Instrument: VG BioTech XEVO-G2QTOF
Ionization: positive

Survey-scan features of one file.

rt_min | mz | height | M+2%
9.06 | 156.994 | 1.2e2 | -
9.08 | 227.199 | 1.5e2 | -
9.08 | 143.959 | 1.2e2 | -
9.08 | 353.216 | 1.1e2 | -
9.08 | 91.499 | 1.6e2 | -
9.09 | 182.963 | 1.8e2 | -
9.09 | 149.930 | 1.6e2 | -
9.09 | 223.985 | 1.6e2 | -
9.10 | 186.977 | 1.6e2 | -
9.10 | 199.167 | 1.2e2 | -
9.11 | 478.288 | 3.2e2 | -
9.11 | 186.983 | 2.9e2 | -
9.11 | 169.977 | 1.3e2 | -
9.12 | 163.038 | 2.1e2 | -
9.12 | 153.129 | 1.3e2 | -
9.12 | 342.302 | 1.1e2 | -
9.12 | 112.520 | 2.2e2 | -
9.12 | 182.981 | 1.2e2 | -
9.13 | 281.244 | 2.2e2 | -
9.13 | 142.125 | 2.1e2 | -
9.13 | 147.933 | 1.3e2 | -
9.13 | 141.983 | 1.9e2 | -
9.13 | 521.333 | 2.0e2 | -
9.13 | 182.960 | 1.3e2 | -
9.14 | 176.091 | 1.3e2 | -
9.14 | 521.352 | 3.3e2 | -
9.14 | 478.290 | 1.2e2 | -
9.15 | 171.150 | 1.4e2 | -
9.15 | 200.202 | 2.9e2 | -
9.15 | 279.225 | 1.5e2 | -
9.15 | 140.992 | 1.4e2 | -
9.16 | 158.961 | 2.0e2 | -
9.16 | 132.531 | 1.7e2 | -
9.16 | 335.198 | 1.5e2 | -
9.19 | 142.986 | 1.2e2 | -
9.19 | 141.985 | 2.0e2 | -
9.19 | 190.958 | 1.7e2 | -
9.19 | 284.912 | 1.2e2 | -
9.19 | 241.217 | 1.1e2 | -
9.19 | 112.518 | 3.2e2 | -
9.19 | 169.979 | 1.4e2 | -
9.20 | 353.271 | 2.7e2 | -
9.20 | 113.017 | 2.5e2 | -
9.20 | 131.531 | 1.8e2 | -
9.21 | 186.958 | 1.2e2 | -
9.21 | 130.047 | 1.3e2 | -
9.21 | 148.059 | 1.8e2 | -
9.21 | 158.959 | 1.5e2 | -
9.21 | 284.905 | 1.2e2 | -
9.22 | 156.991 | 2.8e2 | -
9.22 | 91.507 | 1.3e2 | -
9.22 | 149.933 | 1.2e2 | -
9.24 | 195.992 | 1.1e2 | -
9.24 | 279.236 | 2.0e2 | -
9.24 | 147.933 | 1.7e2 | -
9.24 | 142.124 | 1.7e2 | -
9.24 | 188.958 | 1.7e2 | -
9.24 | 94.046 | 1.2e2 | -
9.25 | 143.960 | 1.5e2 | -
9.25 | 297.243 | 1.3e2 | -
9.25 | 131.534 | 1.9e2 | -
9.25 | 158.968 | 1.3e2 | -
9.25 | 102.034 | 1.4e2 | -
9.26 | 109.522 | 1.5e2 | -
9.26 | 158.961 | 1.8e2 | -
9.26 | 130.052 | 1.5e2 | -
9.26 | 91.503 | 2.3e2 | -
9.27 | 131.532 | 1.9e2 | -
9.27 | 171.149 | 1.9e2 | -
9.27 | 225.169 | 1.1e2 | -
9.27 | 176.090 | 1.2e2 | -
9.27 | 167.998 | 1.1e2 | -
9.28 | 186.981 | 2.8e2 | -
9.28 | 91.005 | 1.1e2 | -
9.28 | 112.519 | 3.1e2 | -
9.28 | 478.300 | 1.4e2 | -
9.28 | 253.220 | 1.2e2 | -
9.28 | 142.120 | 1.8e2 | -
9.29 | 279.229 | 2.6e2 | -
9.29 | 195.995 | 1.7e2 | -
9.30 | 91.506 | 2.0e2 | -
9.30 | 521.348 | 1.4e2 | -
9.30 | 190.955 | 1.1e2 | -
9.30 | 156.987 | 1.9e2 | -
9.30 | 186.979 | 1.5e2 | -
9.30 | 128.107 | 1.2e2 | -
9.31 | 131.534 | 3.1e2 | -
9.31 | 190.959 | 1.2e2 | -
9.32 | 281.243 | 2.0e2 | -
9.32 | 148.063 | 1.2e2 | -
9.33 | 140.996 | 1.7e2 | -
9.33 | 158.958 | 1.4e2 | -
9.33 | 158.115 | 1.3e2 | -
9.36 | 176.088 | 1.7e2 | -
9.36 | 279.229 | 1.4e2 | -
9.36 | 113.017 | 2.6e2 | -
9.36 | 163.038 | 1.7e2 | -
9.36 | 199.172 | 1.4e2 | -
9.37 | 149.931 | 1.7e2 | -
9.37 | 102.034 | 1.3e2 | -
9.37 | 353.208 | 1.4e2 | -
9.38 | 110.020 | 2.4e2 | -
9.38 | 156.990 | 1.6e2 | -
9.38 | 91.503 | 2.2e2 | -
9.38 | 140.990 | 1.4e2 | -
9.38 | 297.241 | 1.3e2 | -
9.39 | 281.249 | 1.8e2 | -
9.39 | 148.060 | 1.5e2 | -
9.39 | 141.980 | 1.4e2 | -
9.39 | 190.958 | 1.4e2 | -
9.39 | 94.043 | 1.2e2 | -
9.40 | 186.985 | 2.1e2 | -
9.40 | 255.229 | 1.7e2 | -
9.40 | 182.959 | 1.3e2 | -
9.40 | 163.035 | 1.2e2 | -
9.40 | 91.506 | 1.7e2 | -
9.40 | 142.117 | 1.4e2 | -
9.41 | 156.989 | 2.5e2 | -
9.41 | 131.532 | 2.3e2 | -
9.41 | 195.993 | 1.8e2 | -
9.41 | 130.050 | 1.4e2 | -
9.41 | 284.913 | 1.4e2 | -
9.42 | 140.995 | 1.6e2 | -
9.42 | 281.248 | 3.4e2 | -
9.42 | 158.961 | 2.2e2 | -
9.43 | 225.165 | 1.9e2 | -
9.43 | 279.228 | 1.8e2 | -
9.43 | 284.908 | 1.7e2 | -
9.44 | 160.981 | 1.1e2 | -
9.44 | 163.039 | 1.1e2 | -
9.44 | 148.058 | 1.8e2 | -
9.44 | 149.927 | 1.2e2 | -
9.44 | 165.982 | 1.2e2 | -
9.44 | 297.244 | 1.2e2 | -
9.45 | 188.958 | 1.7e2 | -
9.45 | 251.139 | 1.4e2 | -
9.45 | 186.980 | 3.4e2 | -
9.45 | 279.235 | 1.6e2 | -
9.46 | 186.984 | 2.2e2 | -
9.47 | 255.235 | 1.7e2 | -
9.47 | 281.243 | 1.9e2 | -
9.48 | 147.925 | 1.4e2 | -
9.49 | 195.992 | 1.2e2 | -
9.49 | 335.199 | 1.1e2 | -
9.50 | 94.044 | 1.6e2 | -
9.50 | 131.529 | 1.2e2 | -
9.50 | 279.228 | 2.6e2 | -
9.50 | 128.106 | 1.2e2 | -
9.50 | 279.233 | 3.3e2 | -
9.50 | 142.122 | 2.0e2 | -
9.51 | 91.502 | 1.7e2 | -
9.51 | 140.994 | 1.6e2 | -
9.53 | 113.019 | 2.5e2 | -
9.54 | 110.020 | 2.2e2 | -
9.54 | 297.239 | 1.6e2 | -
9.54 | 171.150 | 1.9e2 | -
9.54 | 149.932 | 1.1e2 | -
9.55 | 223.991 | 1.5e2 | -
9.56 | 251.136 | 1.3e2 | -
9.56 | 158.119 | 2.2e2 | -
9.56 | 281.239 | 1.3e2 | -
9.57 | 91.503 | 2.2e2 | -
9.57 | 178.989 | 1.5e2 | -
9.57 | 140.990 | 1.2e2 | -
9.57 | 131.534 | 2.1e2 | -
9.57 | 190.957 | 1.8e2 | -
9.57 | 148.062 | 1.4e2 | -
9.58 | 176.091 | 2.0e2 | -
9.58 | 147.930 | 2.0e2 | -
9.58 | 158.957 | 1.3e2 | -
9.58 | 156.988 | 1.4e2 | -
9.59 | 149.927 | 1.5e2 | -
9.59 | 158.114 | 1.2e2 | -
9.59 | 255.233 | 2.1e2 | -
9.59 | 114.017 | 1.4e2 | -
9.60 | 165.980 | 1.6e2 | -
9.60 | 156.994 | 1.5e2 | -
9.60 | 110.023 | 1.5e2 | -
9.60 | 225.168 | 1.4e2 | -
9.60 | 355.410 | 1.4e2 | -
9.61 | 143.957 | 1.6e2 | -
9.61 | 186.987 | 1.2e2 | -
9.61 | 255.228 | 2.6e2 | -
9.62 | 279.233 | 1.8e2 | -
9.62 | 131.530 | 1.5e2 | -
9.62 | 284.905 | 1.3e2 | -
9.63 | 140.997 | 2.0e2 | -
9.63 | 158.962 | 2.1e2 | -
9.63 | 186.957 | 1.7e2 | -
9.64 | 188.956 | 1.4e2 | -
9.64 | 140.994 | 1.7e2 | -
9.64 | 195.995 | 1.2e2 | -
9.64 | 283.258 | 1.1e2 | -
9.64 | 227.204 | 1.7e2 | -
9.64 | 153.127 | 1.4e2 | -
9.65 | 163.040 | 1.6e2 | -
9.65 | 160.095 | 1.6e2 | -
9.65 | 279.229 | 1.3e2 | -
9.65 | 186.982 | 3.2e2 | -
9.67 | 354.408 | 1.5e2 | -
9.67 | 295.226 | 1.1e2 | -
9.67 | 178.988 | 1.1e2 | -
9.67 | 279.235 | 1.3e2 | -
9.67 | 171.145 | 1.1e2 | -
9.68 | 110.020 | 3.0e2 | -
9.68 | 91.504 | 1.9e2 | -
9.70 | 160.099 | 1.1e2 | -
9.71 | 223.989 | 2.3e2 | -
9.71 | 99.512 | 1.2e2 | -
9.71 | 297.243 | 1.1e2 | -
9.71 | 158.959 | 2.9e2 | -
9.71 | 163.037 | 2.4e2 | -
9.72 | 158.118 | 1.2e2 | -
9.72 | 140.995 | 2.1e2 | -
9.72 | 148.059 | 1.8e2 | -
9.73 | 255.229 | 2.9e2 | -
9.73 | 223.984 | 2.3e2 | -
9.73 | 156.989 | 2.2e2 | -
9.73 | 190.959 | 2.0e2 | -
9.73 | 182.961 | 1.6e2 | -
9.73 | 279.236 | 2.2e2 | -
9.73 | 130.047 | 1.5e2 | -
9.74 | 90.503 | 3.4e2 | -
9.75 | 284.909 | 2.4e2 | -
9.75 | 131.534 | 2.2e2 | -
9.75 | 283.263 | 2.0e2 | -
9.75 | 354.409 | 1.1e2 | -
9.75 | 112.517 | 3.0e2 | -
9.75 | 174.956 | 1.3e2 | -
9.76 | 281.249 | 1.8e2 | -
9.76 | 94.044 | 1.7e2 | -
9.76 | 109.520 | 1.7e2 | -
9.76 | 158.986 | 1.4e2 | -
9.76 | 147.928 | 1.4e2 | -
9.76 | 182.989 | 1.3e2 | -
9.77 | 112.520 | 2.4e2 | -
9.77 | 284.916 | 1.3e2 | -
9.77 | 255.234 | 3.1e2 | -
9.77 | 141.983 | 3.0e2 | -
9.77 | 297.242 | 1.4e2 | -
9.77 | 188.959 | 1.4e2 | -
9.78 | 91.504 | 2.3e2 | -
9.78 | 354.406 | 1.9e2 | -
9.78 | 165.982 | 1.5e2 | -
9.78 | 171.151 | 1.2e2 | -
9.79 | 140.994 | 1.9e2 | -
9.79 | 283.266 | 1.3e2 | -
9.79 | 156.987 | 1.4e2 | -
9.80 | 153.129 | 1.4e2 | -
9.80 | 225.166 | 1.4e2 | -
9.80 | 102.033 | 1.3e2 | -
9.80 | 101.070 | 1.1e2 | -
9.80 | 142.121 | 2.3e2 | -
9.81 | 113.013 | 1.8e2 | -
9.81 | 283.261 | 2.7e2 | -
9.81 | 112.515 | 1.7e2 | -
9.81 | 149.929 | 1.4e2 | -
9.81 | 140.995 | 2.6e2 | -
9.81 | 182.964 | 1.5e2 | -
9.82 | 281.251 | 1.8e2 | -
9.82 | 454.296 | 1.2e2 | -
9.83 | 188.957 | 2.8e2 | -
9.83 | 176.092 | 1.6e2 | -
9.83 | 148.060 | 1.3e2 | -
9.84 | 190.959 | 1.7e2 | -
9.84 | 182.983 | 1.2e2 | -
9.84 | 255.234 | 3.1e2 | -
9.84 | 178.989 | 1.2e2 | -
9.84 | 142.989 | 1.2e2 | -
9.85 | 255.237 | 1.7e2 | -
9.85 | 284.907 | 1.6e2 | -
9.85 | 132.530 | 1.2e2 | -
9.85 | 130.049 | 1.6e2 | -
9.85 | 188.953 | 1.1e2 | -
9.88 | 112.518 | 2.3e2 | -
9.88 | 141.984 | 2.5e2 | -
9.89 | 156.989 | 1.6e2 | -
9.89 | 158.117 | 1.3e2 | -
9.89 | 187.985 | 1.1e2 | -
9.89 | 223.987 | 2.7e2 | -
9.89 | 131.532 | 2.1e2 | -
9.89 | 283.263 | 2.1e2 | -
9.89 | 114.016 | 1.2e2 | -
9.90 | 255.228 | 1.9e2 | -
9.91 | 142.120 | 1.6e2 | -
9.91 | 160.981 | 1.2e2 | -
9.91 | 283.261 | 2.1e2 | -
9.91 | 182.961 | 1.7e2 | -
9.91 | 128.107 | 1.7e2 | -
9.91 | 141.959 | 1.2e2 | -
9.92 | 255.233 | 3.3e2 | -
9.92 | 163.039 | 2.1e2 | -
9.92 | 91.503 | 2.0e2 | -
9.93 | 156.989 | 1.4e2 | -
9.93 | 112.515 | 2.7e2 | -
9.93 | 94.043 | 1.7e2 | -
9.93 | 149.927 | 1.3e2 | -
9.93 | 158.115 | 1.1e2 | -
9.93 | 148.058 | 2.0e2 | -
9.94 | 284.910 | 1.9e2 | -
9.94 | 141.981 | 1.7e2 | -
9.94 | 131.534 | 2.5e2 | -
9.94 | 91.506 | 1.5e2 | -
9.94 | 142.989 | 1.3e2 | -
9.94 | 102.127 | 1.1e2 | -
9.95 | 281.241 | 1.5e2 | -
9.95 | 283.257 | 1.3e2 | -
9.95 | 279.228 | 2.4e2 | -
9.96 | 109.522 | 1.6e2 | -
9.97 | 113.017 | 3.4e2 | -
9.97 | 153.124 | 1.4e2 | -
9.97 | 281.249 | 2.0e2 | -
9.97 | 190.959 | 1.7e2 | -
9.97 | 130.047 | 1.7e2 | -
9.97 | 176.089 | 1.3e2 | -
9.97 | 182.959 | 1.3e2 | -
9.97 | 99.512 | 1.2e2 | -
9.98 | 141.984 | 2.6e2 | -
9.98 | 279.231 | 2.3e2 | -
9.98 | 132.528 | 1.1e2 | -
9.99 | 284.910 | 1.8e2 | -
9.99 | 182.981 | 1.3e2 | -
9.99 | 163.039 | 2.3e2 | -
9.99 | 142.120 | 2.0e2 | -
10.00 | 91.500 | 2.8e2 | -
10.00 | 112.088 | 1.2e2 | -
10.01 | 115.965 | 1.1e2 | -
10.01 | 224.160 | 3.0e2 | -
10.02 | 279.239 | 1.4e2 | -
10.02 | 163.035 | 1.3e2 | -
10.02 | 148.061 | 2.0e2 | -
10.02 | 147.931 | 1.7e2 | -
10.02 | 153.128 | 1.2e2 | -
10.03 | 101.067 | 1.2e2 | -
10.05 | 158.960 | 2.2e2 | -
10.05 | 94.046 | 2.1e2 | -
10.05 | 281.244 | 2.1e2 | -
10.05 | 144.983 | 1.2e2 | -
10.05 | 141.956 | 1.2e2 | -
10.05 | 142.121 | 1.8e2 | -
10.06 | 132.532 | 1.5e2 | -
10.06 | 255.225 | 1.2e2 | -
10.07 | 160.096 | 1.7e2 | -
10.07 | 156.987 | 1.3e2 | -
10.07 | 112.521 | 2.5e2 | -
10.07 | 186.981 | 3.5e2 | -
10.07 | 195.991 | 2.4e2 | -
10.07 | 158.117 | 1.3e2 | -
10.08 | 449.106 | 1.4e2 | -
10.09 | 317.113 | 2.0e2 | -
10.09 | 90.500 | 1.6e2 | -
10.09 | 284.905 | 1.2e2 | -
10.09 | 128.104 | 1.2e2 | -
10.09 | 165.984 | 1.1e2 | -
10.09 | 141.985 | 2.0e2 | -
10.10 | 279.155 | 2.0e2 | -
10.11 | 156.991 | 2.5e2 | -
10.11 | 94.045 | 2.0e2 | -
10.11 | 281.247 | 1.7e2 | -
10.11 | 205.085 | 1.6e2 | -
10.11 | 142.989 | 1.4e2 | -
10.11 | 223.989 | 3.6e2 | -
10.11 | 284.911 | 2.7e2 | -
10.11 | 153.130 | 1.1e2 | -
10.11 | 91.505 | 2.1e2 | -
10.11 | 109.519 | 1.4e2 | -
10.12 | 182.984 | 1.4e2 | -
10.12 | 101.070 | 1.2e2 | -
10.12 | 255.226 | 1.5e2 | -
10.13 | 112.519 | 2.9e2 | -
10.13 | 223.984 | 2.6e2 | -
10.13 | 188.957 | 1.8e2 | -
10.13 | 149.931 | 1.9e2 | -
10.14 | 279.232 | 1.8e2 | -
10.14 | 171.146 | 1.1e2 | -
10.14 | 94.046 | 1.2e2 | -
10.15 | 91.503 | 2.3e2 | -
10.15 | 176.091 | 2.2e2 | -
10.15 | 148.062 | 1.4e2 | -
10.15 | 154.989 | 1.1e2 | -
10.16 | 142.123 | 2.6e2 | -
10.16 | 143.955 | 1.4e2 | -
10.16 | 140.997 | 2.0e2 | -
10.16 | 142.120 | 1.9e2 | -
10.16 | 128.107 | 1.5e2 | -
10.16 | 267.268 | 1.4e2 | -
10.17 | 381.079 | 1.3e2 | -
10.17 | 283.258 | 3.8e2 | -
10.17 | 158.963 | 1.1e2 | -
10.18 | 163.041 | 1.7e2 | -
10.18 | 279.163 | 1.2e2 | -
10.18 | 113.016 | 3.6e2 | -
10.19 | 188.956 | 2.2e2 | -
10.19 | 163.038 | 1.9e2 | -
10.19 | 147.930 | 1.2e2 | -
10.19 | 160.984 | 1.2e2 | -
10.20 | 158.959 | 1.6e2 | -
10.20 | 151.035 | 1.5e2 | -
10.20 | 148.058 | 1.2e2 | -
10.20 | 160.094 | 1.1e2 | -
